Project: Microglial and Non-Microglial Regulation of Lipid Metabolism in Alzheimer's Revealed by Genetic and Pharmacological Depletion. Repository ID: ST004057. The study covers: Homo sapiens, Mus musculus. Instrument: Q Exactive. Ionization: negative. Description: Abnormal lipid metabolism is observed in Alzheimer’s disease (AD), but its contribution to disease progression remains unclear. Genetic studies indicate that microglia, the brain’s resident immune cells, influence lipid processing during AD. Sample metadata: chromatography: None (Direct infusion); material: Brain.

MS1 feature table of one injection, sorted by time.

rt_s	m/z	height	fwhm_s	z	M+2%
91	810.941	7.7e4	16	-	-
91	908.919	7.5e4	15	-	-
91	814.719	7.0e4	14	-	-
91	850.518	6.9e4	14	-	-
91	892.530	6.7e4	3	-	-
91	599.316	6.4e4	8	-	-
91	877.528	5.9e4	10	-	-
91	558.952	5.9e4	4	-	-
91	504.954	5.7e4	4	-	-
91	680.571	9.3e4	12	-	-
91	604.948	9.1e4	4	-	-
91	872.516	8.8e4	16	-	-
91	746.428	8.0e4	8	-	-
91	846.499	7.9e4	12	-	-
91	808.927	7.3e4	8	-	-
93	958.916	9.4e4	8	-	-
93	850.489	9.3e4	8	-	-
93	849.593	7.6e4	6	-	-
93	925.921	6.9e4	3	-	-
93	910.933	6.3e4	8	-	-
93	843.590	5.4e4	6	-	-
93	629.373	5.4e4	8	-	-
93	759.936	5.3e4	6	-	-
93	651.473	5.1e4	8	-	-
94	556.314	9.5e4	4	-	-
94	726.942	8.3e4	15	-	-
94	825.928	7.9e4	8	-	-
94	903.601	7.7e4	9	-	-
94	746.557	6.4e4	9	-	-
94	760.413	6.3e4	5	-	-
94	685.588	6.6e4	5	-	-
94	628.379	4.9e4	9	-	-
95	801.499	9.8e4	13	-	-
95	808.558	9.6e4	18	-	-
95	795.530	8.4e4	5	-	-
95	832.542	6.4e4	6	-	-
95	760.483	6.2e4	7	-	-
95	590.497	6.2e4	20	-	-
95	715.563	5.6e4	9	-	-
95	807.569	4.5e4	4	-	-
96	818.579	6.1e4	13	-	-
96	770.565	5.4e4	12	-	-
96	662.535	5.4e4	5	-	-
96	738.387	5.0e4	7	-	-
96	904.650	4.9e4	2	-	-
96	873.593	4.3e4	10	-	-
96	732.551	6.5e4	4	-	-
96	736.437	6.5e4	5	-	-
96	701.509	5.4e4	9	-	-
97	808.544	4.4e4	3	-	-
97	887.843	9.4e4	11	-	-
97	904.926	6.7e4	7	-	-
97	581.430	6.0e4	9	-	-
97	620.942	6.0e4	5	-	-
97	710.947	4.9e4	6	-	-
97	741.500	4.8e4	3	-	-
97	794.503	4.3e4	5	-	-
97	808.927	4.3e4	4	-	-
98	856.533	4.4e4	4	-	-
99	819.570	6.6e4	2	-	-
99	845.543	5.1e4	5	-	-
99	841.498	4.7e4	8	-	-
99	776.477	3.9e4	4	-	-
99	889.668	3.6e4	4	-	-
99	769.393	3.6e4	7	-	-
99	941.800	3.5e4	4	-	-
99	829.487	5.7e4	8	-	-
101	855.519	3.3e4	4	-	-
102	539.261	2.7e4	5	-	-
105	946.577	5.0e4	10	-	-
105	794.504	3.5e4	4	-	-
105	902.635	7.8e4	4	-	-
105	850.489	7.5e4	3	-	-
105	975.917	7.4e4	5	-	-
105	688.946	5.7e4	3	-	-
105	922.605	5.3e4	4	-	-
106	874.604	5.0e4	13	-	-
106	754.512	8.6e4	15	-	-
106	743.438	8.1e4	3	-	-
106	921.925	6.9e4	6	-	-
106	902.516	6.7e4	6	-	-
106	878.518	6.5e4	7	-	-
106	656.572	6.4e4	5	-	-
106	741.500	6.2e4	4	-	-
106	651.472	6.2e4	7	-	-
106	701.508	6.0e4	7	-	-
106	973.779	5.8e4	7	-	-
107	958.916	9.2e4	6	-	-
107	851.608	8.4e4	4	-	-
107	760.483	8.2e4	5	-	-
107	781.568	6.2e4	4	-	-
107	537.477	6.1e4	9	-	-
107	790.416	6.0e4	10	-	-
107	814.514	5.6e4	8	-	-
107	865.567	5.1e4	6	-	-
107	858.654	8.4e4	5	-	-
108	815.722	7.0e4	4	-	-
108	795.593	7.0e4	7	-	-
108	861.545	6.8e4	6	-	-
108	604.476	5.4e4	4	-	-
109	759.936	8.4e4	6	-	-
109	714.504	8.3e4	8	-	-
109	560.452	7.5e4	9	-	-
109	834.945	6.3e4	6	-	-
109	740.514	5.4e4	3	-	-
109	760.582	4.9e4	8	-	-
109	849.573	9.4e4	9	-	-
109	818.578	7.6e4	10	-	-
109	632.445	6.8e4	7	-	-
109	688.946	6.5e4	2	-	-
109	868.539	6.4e4	5	-	-
109	944.506	6.0e4	5	-	-
109	531.302	5.9e4	6	-	-
110	851.588	7.2e4	5	-	-
110	834.574	8.1e4	9	-	-
110	902.635	6.7e4	3	-	-
110	788.939	5.7e4	6	-	-
111	849.593	7.5e4	6	-	-
112	820.539	7.8e4	6	-	-
113	770.566	9.8e4	7	-	-
113	845.543	8.6e4	4	-	-
113	715.565	7.9e4	14	-	-
113	892.530	7.8e4	4	-	-
113	500.252	6.2e4	5	-	-
114	760.413	7.6e4	11	-	-
114	807.675	9.5e4	21	-	-
115	832.542	9.6e4	9	-	-
115	673.478	8.7e4	9	-	-
115	848.562	8.6e4	12	-	-
115	732.551	6.3e4	9	-	-
115	808.544	9.5e4	8	-	-
115	873.593	9.0e4	7	1	-
115	903.601	8.1e4	6	-	-
115	830.624	7.4e4	12	-	-
115	936.916	7.3e4	3	-	-
115	877.528	6.2e4	5	-	-
116	696.476	9.4e4	13	-	-
116	689.482	9.0e4	15	-	-
116	918.593	9.0e4	6	-	-
116	879.496	8.2e4	12	-	-
116	685.587	8.0e4	9	-	-
116	759.470	7.9e4	12	-	-
116	768.953	9.7e4	7	-	-
116	908.920	9.6e4	17	-	-
116	620.942	9.5e4	15	-	-
117	874.485	7.5e4	8	-	-
117	590.497	8.7e4	3	-	-
117	688.946	8.2e4	9	-	-
117	820.639	8.0e4	14	-	-
117	809.562	7.5e4	11	-	-
117	845.542	6.6e4	3	-	-
117	660.951	6.5e4	8	-	-
118	851.570	8.9e4	14	-	-
118	878.519	8.0e4	6	-	-
118	946.577	6.8e4	6	-	-
118	898.505	9.1e4	18	-	-
118	558.952	8.7e4	12	-	-
118	736.437	8.5e4	11	-	-
118	820.539	8.0e4	6	-	-
118	788.939	7.4e4	12	-	-
118	604.476	6.6e4	6	-	-
119	944.506	9.6e4	3	-	-
119	859.622	9.3e4	16	-	-
119	662.535	9.2e4	29	-	-
119	902.635	9.2e4	9	-	-
119	973.779	8.4e4	15	-	-
119	776.478	8.1e4	9	-	-
119	851.492	7.8e4	4	-	-
119	855.519	7.5e4	10	-	-
119	794.504	6.7e4	7	-	-
119	834.944	7.5e4	7	-	-
119	613.493	6.1e4	13	-	-
121	701.509	7.6e4	9	-	-
122	783.529	8.6e4	9	-	-
123	836.469	9.2e4	23	-	-
123	754.512	7.8e4	6	-	-
123	892.529	7.5e4	5	-	-
123	577.260	5.8e4	4	-	-
123	531.302	9.6e4	10	-	-
123	807.569	9.3e4	6	-	-
123	838.536	8.6e4	7	-	-
123	715.565	7.6e4	7	-	-
123	631.541	7.5e4	6	-	-
123	952.927	7.2e4	4	-	-
124	903.601	8.7e4	4	-	-
124	861.545	8.5e4	8	-	-
124	832.542	7.1e4	7	-	-
124	849.593	7.0e4	5	-	-
124	987.916	6.6e4	4	-	-
124	895.484	6.1e4	5	-	-
124	651.472	5.7e4	4	-	-
124	802.955	5.4e4	4	-	-
124	759.469	5.4e4	6	-	-
125	718.535	8.0e4	4	-	-
125	643.444	7.8e4	5	-	-
125	806.494	6.8e4	4	-	-
125	797.529	9.6e4	6	-	-
125	848.562	6.9e4	5	-	-
127	604.476	5.5e4	7	-	-
128	886.504	5.3e4	4	-	-
129	741.500	9.3e4	8	-	-
129	808.544	6.5e4	5	-	-
130	772.581	8.9e4	7	-	-
130	758.566	8.5e4	7	-	-
130	870.618	7.9e4	13	-	-
130	599.317	7.5e4	5	-	-
130	830.482	6.9e4	8	-	-
130	856.533	6.3e4	10	-	-
130	790.416	9.6e4	5	-	-
130	760.413	7.4e4	4	-	-
130	918.830	6.9e4	5	-	-
130	629.373	6.5e4	4	-	-
130	670.939	6.4e4	6	-	-
131	845.606	9.7e4	36	-	-
131	710.947	9.0e4	14	-	-
131	577.260	8.8e4	5	-	-
131	688.946	7.6e4	13	-	-
131	902.634	7.1e4	7	-	-
131	877.669	6.7e4	6	-	-
131	608.949	6.0e4	7	-	-
131	898.505	9.7e4	18	-	-
131	810.941	9.4e4	38	-	-
131	895.483	9.0e4	17	-	-
131	818.579	8.8e4	12	-	-
131	506.322	8.7e4	29	-	-
131	754.548	8.3e4	18	-	-
131	850.516	7.5e4	6	-	-
131	660.951	6.3e4	8	-	-
131	874.649	6.2e4	4	-	-
132	845.542	9.7e4	17	-	-
132	921.925	8.8e4	7	-	-
132	770.566	8.4e4	5	-	-
132	917.510	8.2e4	6	-	-
132	795.593	5.9e4	4	-	-
132	987.917	9.6e4	9	-	-
133	641.524	8.2e4	36	-	-
133	575.945	9.3e4	5	-	-
133	604.476	8.4e4	3	-	-
133	879.496	6.9e4	8	-	-
133	500.252	6.6e4	3	-	-
134	973.779	8.7e4	13	-	-
134	902.517	7.3e4	4	-	-
134	643.444	5.8e4	5	-	-
135	878.518	9.8e4	13	-	-
135	851.609	9.7e4	27	-	-
135	754.512	8.6e4	16	-	-
135	836.469	8.0e4	10	-	-
135	656.572	7.9e4	22	-	-
135	590.497	7.9e4	7	-	-
136	830.481	7.7e4	8	-	-
136	783.529	8.0e4	10	-	-
137	732.551	7.6e4	4	-	-
137	531.302	5.5e4	5	-	-
137	776.495	8.0e4	17	-	-
138	838.537	7.5e4	7	-	-
138	890.680	7.2e4	4	-	-
138	793.434	6.8e4	5	-	-
138	808.678	6.4e4	3	-	-
138	877.586	6.1e4	4	-	-
138	902.634	8.9e4	14	-	-
138	660.445	6.7e4	5	-	-
138	506.322	6.4e4	5	-	-
139	910.459	7.0e4	6	-	-
139	944.507	8.3e4	7	-	-
140	952.928	7.7e4	5	-	-
140	851.588	7.7e4	8	-	-
140	874.485	7.1e4	7	-	-
140	856.497	7.0e4	5	-	-
140	781.556	8.6e4	6	-	-
140	760.413	7.7e4	6	-	-
140	741.500	6.4e4	4	-	-
140	886.504	6.0e4	9	-	-
141	825.520	7.9e4	7	-	-
141	696.477	6.7e4	4	-	-
141	759.470	6.0e4	9	-	-
141	820.639	6.3e4	3	-	-
142	874.604	7.8e4	7	-	-
143	903.602	8.7e4	6	-	-
143	673.477	8.2e4	33	-	-
143	741.938	8.2e4	3	-	-
143	788.940	8.0e4	6	-	-
143	604.476	7.7e4	6	-	-
143	639.509	6.4e4	3	-	-
143	849.593	6.9e4	13	-	-
143	772.581	6.8e4	6	-	-
143	879.497	6.6e4	5	-	-
143	568.265	5.4e4	5	-	-
144	832.542	7.5e4	9	-	-
144	701.509	7.2e4	15	-	-
144	660.951	7.0e4	2	-	-
144	736.437	5.8e4	3	-	-
148	861.545	8.3e4	12	-	-
148	850.515	7.7e4	5	-	-
148	667.941	7.3e4	4	-	-
148	710.948	6.6e4	5	-	-
148	753.559	7.9e4	9	-	-
149	895.483	8.3e4	8	-	-
149	759.936	8.1e4	4	-	-
149	681.500	8.0e4	4	-	-
149	825.520	7.7e4	7	-	-
149	874.649	7.3e4	14	-	-
149	902.517	7.2e4	6	-	-
149	893.580	7.1e4	6	-	-
150	688.946	9.6e4	6	-	-
150	809.933	8.8e4	6	-	-
150	776.495	7.4e4	5	-	-
150	935.940	5.4e4	4	-	-
150	922.605	8.8e4	6	-	-
150	918.829	8.7e4	9	-	-
150	685.587	7.7e4	12	-	-
151	849.571	7.8e4	4	-	-
151	741.500	8.5e4	13	-	-
151	918.592	8.4e4	10	-	-
151	660.951	8.0e4	4	-	-
151	874.486	7.3e4	9	-	-
152	815.722	8.1e4	5	-	-
152	504.954	7.8e4	7	-	-
152	754.511	7.7e4	3	-	-
152	628.379	6.7e4	5	-	-
153	506.322	8.7e4	3	-	-
153	879.497	7.6e4	5	-	-
154	936.934	9.6e4	7	-	-
154	696.477	9.2e4	12	-	-
154	673.477	8.8e4	6	-	-
154	776.495	8.3e4	4	-	-
154	851.493	7.8e4	9	-	-
154	758.931	8.8e4	8	-	-
154	531.302	8.7e4	39	-	-
154	904.926	8.4e4	14	-	-
154	845.606	7.7e4	4	-	-
154	955.927	6.7e4	3	-	-
154	538.956	6.6e4	3	-	-
155	889.668	9.5e4	7	-	-
155	643.444	8.8e4	7	-	-
155	890.680	8.8e4	11	-	-
155	910.460	8.6e4	6	-	-
155	921.612	7.5e4	11	-	-
155	604.476	7.4e4	6	-	-
156	946.578	9.0e4	7	-	-
156	732.551	6.9e4	6	-	-
157	670.939	8.1e4	6	-	-
157	710.947	6.3e4	3	-	-
158	975.916	8.1e4	3	-	-
158	870.618	7.5e4	12	-	-
158	738.387	8.9e4	19	-	-
158	689.482	8.6e4	13	-	-
158	838.536	8.5e4	8	-	-
158	736.437	7.7e4	4	-	-
159	681.500	9.6e4	20	-	-
159	593.447	7.4e4	6	-	-
159	845.543	7.8e4	3	-	-
159	772.581	7.0e4	4	-	-
159	750.480	6.2e4	4	-	-
160	830.624	9.7e4	28	-	-
160	814.513	8.5e4	20	-	-
161	795.593	8.9e4	10	-	-
161	820.539	8.9e4	6	-	-
161	864.612	7.9e4	7	-	-
161	776.495	7.6e4	9	-	-
161	955.926	6.8e4	3	-	-
162	673.478	9.0e4	3	-	-
162	874.603	8.0e4	15	-	-
162	751.425	7.9e4	3	-	-
162	830.482	7.8e4	17	-	-
162	873.592	6.4e4	7	-	-
162	848.561	9.4e4	6	-	-
162	730.562	9.0e4	8	-	-
162	832.498	7.3e4	4	-	-
163	893.580	8.0e4	6	-	-
163	620.942	9.2e4	27	-	-
164	701.509	9.3e4	16	-	-
164	758.566	7.2e4	3	-	-
164	809.562	7.0e4	4	-	-
164	902.635	9.2e4	3	-	-
164	776.477	8.7e4	17	-	-
164	878.519	8.6e4	4	-	-
164	889.668	7.4e4	14	-	-
164	877.528	6.8e4	5	-	-
164	936.933	5.8e4	5	-	-
165	973.779	9.7e4	10	-	-
165	759.469	8.2e4	11	-	-
165	941.800	6.9e4	4	-	-
165	680.571	9.8e4	13	-	-
165	850.519	9.4e4	11	-	-
165	736.437	8.8e4	4	-	-
165	819.610	7.9e4	7	-	-
166	818.579	8.9e4	7	-	-
166	936.915	7.2e4	8	-	-
166	849.593	6.0e4	4	-	-
167	895.483	8.6e4	12	-	-
167	818.483	8.2e4	3	-	-
167	643.445	8.4e4	4	-	-
167	859.929	8.0e4	4	-	-
167	835.576	7.4e4	4	-	-
168	790.416	7.8e4	35	-	-
168	821.465	7.7e4	5	-	-
169	770.565	9.6e4	13	-	-
169	819.571	7.1e4	5	-	-
170	772.581	8.9e4	11	-	-
170	918.593	9.6e4	11	-	-
